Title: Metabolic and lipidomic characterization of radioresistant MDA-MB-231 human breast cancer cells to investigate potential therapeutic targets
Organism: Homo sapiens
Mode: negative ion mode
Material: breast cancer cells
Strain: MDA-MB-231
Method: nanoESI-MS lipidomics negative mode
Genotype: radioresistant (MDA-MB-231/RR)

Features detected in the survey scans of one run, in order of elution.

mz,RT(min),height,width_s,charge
592.2,1.13,6.0e3,1,-
550.4,1.13,5.5e3,1,-
576.2,1.13,5.2e3,2,-
806.1,1.13,4.9e3,1,-
591.2,1.13,4.2e3,2,-
618.0,1.13,3.9e3,1,1
552.0,1.13,3.9e3,1,-
580.9,1.13,3.9e3,2,-
640.2,1.13,3.7e3,2,-
539.7,1.13,3.5e3,3,-
634.9,1.13,3.5e3,2,1
576.9,1.13,3.4e3,2,-
659.3,1.13,3.4e3,1,-
507.3,1.13,3.2e3,1,-
623.2,1.13,3.2e3,1,-
626.2,1.13,3.1e3,1,1
625.9,1.13,3.1e3,1,1
640.8,1.13,3.0e3,1,-
613.0,1.13,8.1e3,2,-
538.3,1.13,8.1e3,1,-
607.4,1.13,7.5e3,1,-
560.9,1.13,7.3e3,2,-
509.1,1.13,7.2e3,2,1
633.1,1.13,6.7e3,2,1
556.7,1.13,5.8e3,1,-
885.6,1.13,4.5e3,2,-
758.1,1.13,4.4e3,2,-
747.6,1.13,4.3e3,1,-
833.7,1.13,4.2e3,1,1
805.3,1.13,4.1e3,2,-
597.1,1.13,4.0e3,1,-
757.5,1.13,3.7e3,1,-
598.3,1.13,3.7e3,1,-
642.1,1.13,3.6e3,1,-
1065.9,1.13,3.5e3,1,1
553.2,1.13,3.2e3,1,-
747.4,1.13,3.2e3,1,-
624.1,1.13,3.1e3,1,1
567.1,1.14,8.1e3,2,-
557.0,1.14,8.0e3,1,-
630.7,1.14,7.9e3,1,1
607.9,1.14,7.7e3,1,-
582.1,1.14,7.4e3,1,-
593.9,1.14,7.3e3,1,-
757.9,1.14,6.6e3,1,-
509.3,1.14,6.5e3,1,-
511.1,1.14,6.5e3,1,1
559.9,1.14,6.3e3,1,-
614.0,1.14,6.2e3,1,1
784.0,1.14,6.2e3,1,-
783.7,1.14,6.0e3,1,-
831.8,1.14,5.9e3,1,-
614.4,1.14,5.6e3,1,-
806.5,1.14,5.5e3,1,-
784.4,1.14,5.4e3,1,-
831.3,1.14,5.2e3,1,-
805.8,1.14,5.2e3,1,-
615.5,1.14,5.0e3,1,-
784.7,1.14,4.9e3,1,-
805.6,1.14,4.8e3,1,-
579.9,1.14,4.7e3,1,-
534.2,1.14,4.7e3,2,-
633.5,1.14,4.6e3,1,-
597.3,1.14,4.6e3,2,-
551.1,1.14,4.5e3,1,-
835.7,1.14,4.3e3,1,1
550.1,1.14,4.3e3,1,-
605.1,1.14,4.3e3,2,-
533.1,1.14,4.3e3,1,-
1065.4,1.14,4.2e3,1,1
631.7,1.14,4.1e3,1,-
533.4,1.14,3.9e3,1,-
630.1,1.14,3.9e3,1,-
593.2,1.14,3.8e3,1,-
833.4,1.14,3.8e3,1,1
783.4,1.14,3.5e3,1,-
600.6,1.14,3.5e3,1,-
581.2,1.14,3.5e3,1,-
885.5,1.14,3.4e3,1,-
533.8,1.14,3.4e3,1,-
1089.6,1.14,3.4e3,1,-
549.5,1.14,3.4e3,1,-
556.2,1.14,3.3e3,1,-
592.9,1.14,3.2e3,1,-
1061.5,1.14,3.0e3,1,1
666.1,1.14,5.4e3,1,1
641.8,1.14,3.2e3,2,-
595.7,1.14,3.1e3,1,-
538.1,1.14,7.6e3,1,-
590.2,1.14,7.0e3,1,-
558.5,1.14,6.6e3,2,-
609.7,1.14,6.3e3,1,-
580.2,1.14,5.3e3,1,-
575.9,1.14,4.3e3,2,-
616.6,1.14,4.0e3,1,-
634.5,1.14,4.0e3,1,-
534.4,1.14,4.0e3,3,-
508.3,1.14,3.3e3,1,-
507.0,1.14,3.2e3,2,-
1063.9,1.15,3.7e3,2,-
540.5,1.15,3.2e3,1,-
784.3,1.15,7.5e3,1,-
806.4,1.15,7.4e3,1,-
587.7,1.15,6.8e3,1,-
557.3,1.15,6.7e3,1,-
580.5,1.15,6.2e3,1,-
831.5,1.15,6.0e3,1,1
591.9,1.15,5.9e3,1,-
831.2,1.15,5.0e3,1,1
805.8,1.15,4.9e3,1,-
642.2,1.15,4.9e3,1,-
549.2,1.15,4.6e3,2,-
581.4,1.15,4.4e3,2,-
657.1,1.15,4.1e3,1,-
510.2,1.15,3.8e3,2,-
605.7,1.15,3.7e3,1,-
600.1,1.15,3.6e3,1,-
551.9,1.15,3.6e3,1,-
634.1,1.15,3.4e3,1,-
1039.7,1.15,3.4e3,2,-
1037.3,1.15,3.4e3,1,-
569.2,1.15,3.3e3,2,-
1064.5,1.15,3.3e3,2,-
634.9,1.15,3.3e3,1,-
604.6,1.15,3.3e3,1,-
636.0,1.15,3.1e3,2,-
1062.8,1.15,3.1e3,1,-
612.2,1.15,8.2e3,1,-
806.0,1.15,8.1e3,1,-
757.9,1.15,7.9e3,1,-
615.7,1.15,7.8e3,2,-
539.2,1.15,7.7e3,1,1
565.7,1.15,7.6e3,1,-
783.7,1.15,7.2e3,0,-
833.1,1.15,7.2e3,1,-
760.9,1.15,6.9e3,0,1
614.2,1.15,6.5e3,1,-
832.6,1.15,6.3e3,1,1
1066.7,1.15,6.3e3,1,-
1066.3,1.15,6.1e3,1,1
609.6,1.15,6.0e3,1,-
831.9,1.15,6.0e3,1,-
1067.1,1.15,5.9e3,1,1
559.8,1.15,5.8e3,1,-
558.1,1.15,5.7e3,2,-
581.1,1.15,5.7e3,1,-
580.2,1.15,5.6e3,1,-
606.0,1.15,5.6e3,0,-
805.5,1.15,5.6e3,0,-
1065.6,1.15,5.3e3,2,-
1068.2,1.15,5.2e3,1,-
558.3,1.15,5.2e3,1,-
783.3,1.15,5.2e3,1,-
589.1,1.15,4.9e3,1,-
599.8,1.15,4.8e3,1,-
510.8,1.15,4.8e3,1,-
591.5,1.15,4.6e3,1,-
550.9,1.15,4.6e3,8,-
835.7,1.15,4.5e3,1,-
595.7,1.15,4.2e3,1,-
1082.4,1.15,4.1e3,1,-
1088.8,1.15,4.1e3,2,-
1063.2,1.15,4.0e3,1,-
550.9,1.15,4.0e3,1,-
600.3,1.15,4.0e3,1,1
639.8,1.15,3.8e3,1,-
628.1,1.15,3.7e3,1,-
835.4,1.15,3.6e3,1,-
1040.4,1.15,3.6e3,1,-
756.2,1.15,3.5e3,1,1
551.6,1.15,3.4e3,2,-
570.3,1.15,3.4e3,2,-
484.2,1.15,3.3e3,2,-
1039.3,1.15,3.0e3,1,-
534.4,1.17,5.9e3,4,-
540.2,1.17,5.5e3,2,-
560.1,1.17,5.4e3,1,-
816.3,1.17,4.8e3,1,-
757.1,1.17,3.9e3,1,-
781.5,1.17,3.4e3,2,-
831.5,1.17,7.7e3,2,1
833.6,1.17,7.7e3,1,1
806.0,1.17,7.6e3,1,-
783.9,1.17,7.5e3,1,-
1064.7,1.17,7.5e3,1,1
834.7,1.17,7.4e3,1,-
1065.0,1.17,7.4e3,2,1
1086.0,1.17,6.6e3,1,1
1064.3,1.17,6.6e3,1,1
832.1,1.17,6.4e3,1,-
747.6,1.17,6.2e3,2,-
747.9,1.17,6.0e3,1,-
1042.2,1.17,5.9e3,1,1
1038.7,1.17,5.8e3,2,-
718.6,1.17,5.8e3,2,-
594.8,1.17,5.7e3,2,-
835.2,1.17,5.3e3,1,-
1038.2,1.17,5.1e3,1,1
1040.9,1.17,5.0e3,1,-
836.3,1.17,5.0e3,2,1
